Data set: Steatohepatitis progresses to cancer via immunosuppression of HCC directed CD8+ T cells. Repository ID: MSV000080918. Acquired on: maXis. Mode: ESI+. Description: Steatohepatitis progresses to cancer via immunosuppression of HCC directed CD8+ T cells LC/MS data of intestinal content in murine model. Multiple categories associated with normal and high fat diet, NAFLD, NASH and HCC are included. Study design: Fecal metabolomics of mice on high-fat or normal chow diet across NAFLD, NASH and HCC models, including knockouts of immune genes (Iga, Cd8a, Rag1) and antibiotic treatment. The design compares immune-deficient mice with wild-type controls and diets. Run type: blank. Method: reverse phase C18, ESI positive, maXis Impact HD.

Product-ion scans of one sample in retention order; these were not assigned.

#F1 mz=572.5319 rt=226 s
+++ (above 20% of base peak) | 526.507; 527.007
++ (5-20%) | 149.012; 531.151; 207.084; 311.199; 535.506; 337.215; 544.749; 231.147; 339.224; 538.509; 480.489; 259.937; 337.239; 207.000; 321.048; 241.022

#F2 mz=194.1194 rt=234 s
+++ (above 20% of base peak) | 194.121
++ (5-20%) | 108.084; 185.029; 135.044; 148.996; 174.080; 132.006; 149.015; 192.129; 135.002; 173.954; 153.966; 133.091
+ (below 5%) | 151.144

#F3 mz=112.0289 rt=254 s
+++ (above 20% of base peak) | 112.029; 93.022; 99.021
++ (5-20%) | 84.014; 109.034; 75.008; 97.011; 84.084; 88.000
+ (below 5%) | 90.947; 109.018

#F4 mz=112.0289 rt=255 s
+++ (above 20% of base peak) | 112.030; 93.022
++ (5-20%) | 99.020; 75.008; 103.024; 106.031; 84.018
+ (below 5%) | 107.014; 82.980

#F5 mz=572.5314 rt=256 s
+++ (above 20% of base peak) | 526.509; 131.004; 149.015
++ (5-20%) | 527.006; 498.494; 409.085; 531.502; 153.137; 367.995; 535.502; 357.237; 311.185; 231.046; 368.969; 132.004; 150.018; 396.154; 529.830

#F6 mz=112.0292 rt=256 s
+++ (above 20% of base peak) | 112.028; 93.021; 99.021
++ (5-20%) | 80.006; 107.012; 90.081; 97.008; 99.000
+ (below 5%) | 97.022; 90.014; 109.018; 98.019; 84.013; 88.022

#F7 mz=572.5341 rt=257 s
+++ (above 20% of base peak) | 526.506; 149.015; 527.014
++ (5-20%) | 565.960; 167.024; 451.478; 387.025; 392.231; 421.701; 187.985; 527.864; 229.924; 478.373; 317.077; 339.219; 340.230; 366.095; 544.474

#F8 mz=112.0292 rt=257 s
+++ (above 20% of base peak) | 112.029; 93.021; 99.022
++ (5-20%) | 90.013; 98.021; 75.013
+ (below 5%) | 108.024; 97.023

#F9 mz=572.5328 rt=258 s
+++ (above 20% of base peak) | 526.510
++ (5-20%) | 527.012; 535.506; 149.016; 527.508; 198.992; 131.001; 506.244; 528.515; 284.140
+ (below 5%) | 509.050; 404.656; 177.028; 355.219; 498.054; 481.212; 264.248; 475.238

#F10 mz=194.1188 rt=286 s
+++ (above 20% of base peak) | 194.121; 135.049
++ (5-20%) | 124.967; 144.102; 120.080; 124.030; 149.017; 105.069; 142.976; 153.982; 151.969; 84.043; 130.991; 184.994; 164.984
+ (below 5%) | 116.967; 152.956

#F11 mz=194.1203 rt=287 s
+++ (above 20% of base peak) | 194.120
++ (5-20%) | 177.009; 136.049; 133.088; 107.926; 166.982; 171.011; 148.988
+ (below 5%) | 170.982

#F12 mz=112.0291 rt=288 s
+++ (above 20% of base peak) | 112.029; 99.021; 93.022
++ (5-20%) | 97.011; 90.004; 88.008; 84.015

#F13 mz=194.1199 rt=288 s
+++ (above 20% of base peak) | 194.120
++ (5-20%) | 135.042; 192.128; 149.011; 133.082; 160.076; 95.086; 133.036; 159.007; 184.992; 177.109
+ (below 5%) | 166.919

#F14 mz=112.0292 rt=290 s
+++ (above 20% of base peak) | 112.028; 99.022; 93.019
++ (5-20%) | 106.033; 98.021; 82.984; 81.009; 98.957; 84.018
+ (below 5%) | 79.019

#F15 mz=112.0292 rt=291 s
+++ (above 20% of base peak) | 112.030
++ (5-20%) | 99.019; 93.021; 102.029; 90.016; 90.067; 83.084; 109.011; 84.081; 80.005

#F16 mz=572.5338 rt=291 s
+++ (above 20% of base peak) | 526.506; 527.014; 527.502
++ (5-20%) | 149.012; 498.486; 543.970; 270.920; 514.798; 369.185; 492.819; 413.948; 565.952; 279.175; 514.974; 130.049; 167.024; 553.234; 285.279

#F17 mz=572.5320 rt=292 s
+++ (above 20% of base peak) | 526.510; 527.013
++ (5-20%) | 451.493; 527.513; 565.959; 342.919; 526.423; 223.051; 357.231; 244.994; 402.977; 319.187; 398.051; 98.977; 234.078; 491.178; 499.162; 151.008

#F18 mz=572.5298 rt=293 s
+++ (above 20% of base peak) | 526.506; 527.006
++ (5-20%) | 527.514; 545.952; 339.222; 149.015; 372.181; 531.002; 176.030; 524.518; 536.498; 528.196; 535.993; 131.000; 480.666; 535.456; 498.490; 512.945

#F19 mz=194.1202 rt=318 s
+++ (above 20% of base peak) | 194.121; 164.989; 149.017
++ (5-20%) | 80.951; 120.078; 81.069; 170.072; 119.087; 192.128; 133.090; 128.989

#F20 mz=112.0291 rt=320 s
+++ (above 20% of base peak) | 112.029; 93.021; 99.023
++ (5-20%) | 84.015; 98.017; 97.021; 75.043; 91.007
+ (below 5%) | 90.016; 106.027; 104.979

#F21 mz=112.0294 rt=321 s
+++ (above 20% of base peak) | 112.030; 93.022
++ (5-20%) | 99.016; 84.014; 98.019; 75.008; 100.015; 109.027

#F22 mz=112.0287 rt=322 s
+++ (above 20% of base peak) | 112.031
++ (5-20%) | 93.021; 99.021; 97.928; 102.028
+ (below 5%) | 91.024; 94.025; 100.023

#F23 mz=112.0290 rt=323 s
+++ (above 20% of base peak) | 112.029; 93.021; 99.022
++ (5-20%) | 106.029; 92.012; 84.014; 98.019; 81.009
+ (below 5%) | 109.029

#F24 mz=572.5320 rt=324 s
+++ (above 20% of base peak) | 526.507; 527.010; 131.003
++ (5-20%) | 227.929; 508.011; 530.504; 379.230; 149.009; 339.946; 354.930; 237.026; 502.287; 411.127; 535.511; 462.915; 256.887; 498.086; 499.009

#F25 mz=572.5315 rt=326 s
+++ (above 20% of base peak) | 526.505; 527.005
++ (5-20%) | 131.002; 149.013; 112.992; 526.823; 526.422; 369.082; 459.777; 436.168; 535.482; 151.007; 284.024; 339.209; 269.253; 395.669; 426.148; 507.490

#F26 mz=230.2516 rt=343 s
+++ (above 20% of base peak) | 230.251
++ (5-20%) | 204.803; 84.960; 149.015; 105.944; 168.944; 193.042; 198.135; 175.036; 181.110; 227.161; 212.239; 208.968
+ (below 5%) | 118.944; 128.002

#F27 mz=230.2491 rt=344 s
+++ (above 20% of base peak) | 230.253
++ (5-20%) | 129.026; 109.067; 166.020; 174.095; 190.957; 185.029; 205.010; 107.085; 188.964; 187.950; 212.244
+ (below 5%) | 167.057; 187.025; 206.972

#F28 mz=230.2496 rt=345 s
+++ (above 20% of base peak) | 230.250; 149.011
++ (5-20%) | 153.048; 197.036; 209.042

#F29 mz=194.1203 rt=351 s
+++ (above 20% of base peak) | 194.120; 135.043
++ (5-20%) | 151.093; 131.007; 99.994; 188.124; 177.023; 133.966; 149.016; 107.051

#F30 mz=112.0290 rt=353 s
+++ (above 20% of base peak) | 112.029
++ (5-20%) | 93.021; 84.017; 103.026; 79.996; 106.027; 99.021; 88.027
+ (below 5%) | 82.968

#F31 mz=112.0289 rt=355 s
+++ (above 20% of base peak) | 112.029; 99.020
++ (5-20%) | 106.015; 84.011; 79.014; 110.030; 81.009; 90.016; 75.006
+ (below 5%) | 93.021

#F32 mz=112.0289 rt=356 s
+++ (above 20% of base peak) | 112.030; 93.021; 99.020
++ (5-20%) | 84.013; 106.029; 88.022; 98.016; 102.026; 107.027; 75.008
+ (below 5%) | 91.010; 88.953; 101.858; 102.091

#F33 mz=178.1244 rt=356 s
+++ (above 20% of base peak) | 178.125
++ (5-20%) | 150.017; 121.035; 120.053; 131.002; 133.001; 167.027

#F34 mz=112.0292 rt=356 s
+++ (above 20% of base peak) | 112.030; 93.021
++ (5-20%) | 99.022; 100.014
+ (below 5%) | 84.013

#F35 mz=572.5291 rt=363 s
+++ (above 20% of base peak) | 526.511
++ (5-20%) | 86.097; 131.004; 535.516; 355.944; 424.843; 547.043; 298.142; 149.014; 277.012; 463.298; 162.996; 339.242; 206.952; 481.260; 528.962; 440.903; 527.013

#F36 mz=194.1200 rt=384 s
+++ (above 20% of base peak) | 194.118
++ (5-20%) | 149.019; 126.027; 188.966; 135.119; 87.042; 151.115; 181.098; 169.966; 138.905; 155.051; 168.074; 135.052
+ (below 5%) | 178.106; 167.148; 136.045

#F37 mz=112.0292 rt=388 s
+++ (above 20% of base peak) | 112.030; 84.017
++ (5-20%) | 99.019; 93.022; 99.005; 109.018

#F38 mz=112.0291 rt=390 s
+++ (above 20% of base peak) | 112.029; 93.020; 99.020
++ (5-20%) | 106.028; 84.014; 109.020; 88.004; 75.015; 90.015
+ (below 5%) | 102.025; 95.049

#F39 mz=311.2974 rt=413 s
+++ (above 20% of base peak) | 311.298; 265.259; 247.247
++ (5-20%) | 81.069; 175.041; 83.088; 111.113; 121.100; 157.127; 252.817; 125.130; 149.133; 79.057; 151.151; 276.893; 234.044; 239.240; 270.052

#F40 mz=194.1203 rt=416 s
+++ (above 20% of base peak) | 194.119
++ (5-20%) | 131.001; 89.058; 138.033; 156.034; 112.139; 135.040; 147.054; 107.960; 136.046; 151.019; 162.991
+ (below 5%) | 149.014; 167.066

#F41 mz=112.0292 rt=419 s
+++ (above 20% of base peak) | 112.028
++ (5-20%) | 93.017; 99.020; 81.014; 106.014; 97.023
+ (below 5%) | 79.019; 96.011; 84.014

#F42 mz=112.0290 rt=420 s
+++ (above 20% of base peak) | 112.028; 93.022
++ (5-20%) | 84.015; 99.020; 106.028; 88.003; 87.952; 79.020; 100.035; 88.023; 102.015; 98.019
+ (below 5%) | 97.008; 88.948; 97.864

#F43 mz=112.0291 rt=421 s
+++ (above 20% of base peak) | 112.028
++ (5-20%) | 93.021; 84.016; 99.018; 100.031; 79.018; 102.028; 100.011

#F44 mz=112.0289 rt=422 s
+++ (above 20% of base peak) | 112.029; 93.020
++ (5-20%) | 75.008; 88.073; 101.020; 107.012; 84.014; 97.029; 97.011; 88.023; 99.021

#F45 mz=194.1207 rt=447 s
+++ (above 20% of base peak) | 194.120; 135.047
++ (5-20%) | 186.030; 136.047; 178.081
+ (below 5%) | 184.992

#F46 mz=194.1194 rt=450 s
+++ (above 20% of base peak) | 194.121; 135.045
++ (5-20%) | 134.995; 131.006; 188.954; 149.103; 177.087
+ (below 5%) | 149.010; 125.963

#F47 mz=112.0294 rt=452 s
+++ (above 20% of base peak) | 112.029
++ (5-20%) | 99.020; 93.020; 109.022; 84.014; 98.020; 88.021; 98.010; 78.996; 106.011

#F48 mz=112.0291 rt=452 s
+++ (above 20% of base peak) | 112.029; 99.020; 93.019
++ (5-20%) | 84.017; 88.004; 106.028; 88.026; 100.010; 106.015
+ (below 5%) | 100.983

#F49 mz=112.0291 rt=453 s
+++ (above 20% of base peak) | 112.030; 93.020; 99.019
++ (5-20%) | 81.009; 97.010; 100.034
+ (below 5%) | 93.074; 93.116

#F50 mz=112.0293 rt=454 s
+++ (above 20% of base peak) | 112.031
++ (5-20%) | 88.023; 79.015; 93.020; 103.025; 109.019; 97.011; 98.974; 99.024; 75.010; 98.946

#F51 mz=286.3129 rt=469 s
+++ (above 20% of base peak) | 286.315
++ (5-20%) | 125.060; 239.139; 242.138; 195.038; 258.999; 270.058; 257.247; 275.254

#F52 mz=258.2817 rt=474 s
+++ (above 20% of base peak) | 258.282; 223.049
++ (5-20%) | 203.003; 167.035; 166.983; 139.961; 139.117; 149.009; 118.925; 190.175; 180.997; 214.009; 83.087; 103.076; 219.925; 85.091; 194.968; 140.114

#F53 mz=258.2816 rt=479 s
+++ (above 20% of base peak) | 258.282; 131.003; 184.986; 223.047; 256.276; 120.083
++ (5-20%) | 232.179; 144.083; 193.123; 180.964; 186.993; 149.015; 207.131; 203.006; 229.148; 205.201

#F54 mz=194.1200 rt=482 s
+++ (above 20% of base peak) | 194.119; 185.022
++ (5-20%) | 136.050; 164.988; 192.134; 182.089; 121.066; 154.001; 135.048; 131.003; 159.055; 167.025; 134.017; 148.993; 97.992

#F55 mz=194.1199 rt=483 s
+++ (above 20% of base peak) | 194.119; 135.047
++ (5-20%) | 174.981; 186.986; 116.950; 176.118; 167.951; 149.011
+ (below 5%) | 164.096

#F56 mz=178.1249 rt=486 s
+++ (above 20% of base peak) | 178.125; 149.016
++ (5-20%) | 131.001; 119.051; 104.052; 94.897; 136.062; 167.023; 163.076; 140.999; 162.102; 120.044

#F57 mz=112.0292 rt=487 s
+++ (above 20% of base peak) | 112.030; 93.020; 84.014; 88.005
++ (5-20%) | 79.015; 100.034; 75.011; 97.010; 109.020; 100.008

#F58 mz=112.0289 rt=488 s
+++ (above 20% of base peak) | 112.028; 93.023; 99.022; 84.013
++ (5-20%) | 106.017; 110.016; 103.888; 100.018; 101.013; 98.007; 101.057; 88.022; 90.015

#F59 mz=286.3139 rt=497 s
+++ (above 20% of base peak) | 286.311
++ (5-20%) | 189.128; 174.965; 103.076; 140.932; 81.068; 189.012; 104.872; 85.102; 95.087; 163.108; 167.011; 249.024; 212.013; 257.251; 266.139; 268.303; 249.298

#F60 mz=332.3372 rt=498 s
+++ (above 20% of base peak) | 332.334
++ (5-20%) | 220.029; 123.083; 197.072; 313.290; 295.038; 241.200; 285.153; 278.110; 313.191; 91.052; 252.741; 137.095; 125.135; 311.188; 241.143; 326.958; 327.320

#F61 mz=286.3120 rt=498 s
+++ (above 20% of base peak) | 286.314
++ (5-20%) | 240.009; 230.031; 220.936; 173.964; 198.016; 151.116; 101.058; 195.084
+ (below 5%) | 257.246; 149.020

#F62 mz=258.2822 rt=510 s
+++ (above 20% of base peak) | 258.284
++ (5-20%) | 184.988; 223.054; 229.166; 149.013; 103.071; 229.018; 85.099; 135.070; 207.135; 231.110; 187.027; 202.997
+ (below 5%) | 221.912

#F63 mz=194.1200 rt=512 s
+++ (above 20% of base peak) | 194.120; 135.046
++ (5-20%) | 149.020; 169.002; 187.101; 148.990; 172.976; 177.027
+ (below 5%) | 120.080; 164.987

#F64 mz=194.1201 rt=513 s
+++ (above 20% of base peak) | 194.118; 135.045
++ (5-20%) | 163.964; 171.015; 110.021; 183.788; 148.025

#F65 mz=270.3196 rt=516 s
+++ (above 20% of base peak) | 270.317
++ (5-20%) | 255.915; 151.040; 195.110; 233.057; 208.054; 171.141; 202.999; 209.193; 195.022; 240.300

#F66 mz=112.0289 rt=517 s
+++ (above 20% of base peak) | 112.029; 99.021
++ (5-20%) | 98.938; 88.000; 100.014; 106.027; 84.015; 97.011; 101.011; 103.023; 75.010; 90.013; 97.029; 82.979; 98.009; 93.022

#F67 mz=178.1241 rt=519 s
+++ (above 20% of base peak) | 178.125; 131.001
++ (5-20%) | 167.025; 91.052; 101.953; 119.046; 149.009; 152.987

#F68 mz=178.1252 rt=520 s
+++ (above 20% of base peak) | 178.124
++ (5-20%) | 167.034; 119.050; 131.003; 149.019
+ (below 5%) | 136.086; 143.870; 97.993

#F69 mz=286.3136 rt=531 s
+++ (above 20% of base peak) | 286.312
++ (5-20%) | 89.102; 239.041; 151.109; 243.144; 185.123; 140.988; 95.047
+ (below 5%) | 113.058; 194.152; 186.941; 149.029; 127.146; 130.885; 138.169; 281.015

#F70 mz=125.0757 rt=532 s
+++ (above 20% of base peak) | 125.077; 80.053
++ (5-20%) | 84.960; 118.976; 78.034; 116.965; 105.924

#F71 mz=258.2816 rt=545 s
+++ (above 20% of base peak) | 258.281; 223.050
++ (5-20%) | 131.081; 167.029; 114.033; 149.012; 97.099; 131.005; 172.144; 143.074; 214.105; 241.279; 187.114; 215.032; 184.990; 186.986; 237.107; 256.237

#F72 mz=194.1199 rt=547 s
+++ (above 20% of base peak) | 194.121; 135.044
++ (5-20%) | 136.052; 184.996; 166.994; 83.022; 170.968

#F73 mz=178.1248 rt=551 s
+++ (above 20% of base peak) | 178.127
++ (5-20%) | 159.008; 131.002; 176.067; 119.049
+ (below 5%) | 133.175; 135.002; 112.993; 149.015; 132.013; 176.038; 91.058

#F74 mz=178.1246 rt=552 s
+++ (above 20% of base peak) | 178.125; 119.051; 149.018
++ (5-20%) | 153.946; 159.013; 130.992; 86.051; 109.969; 160.076
+ (below 5%) | 120.053; 155.968
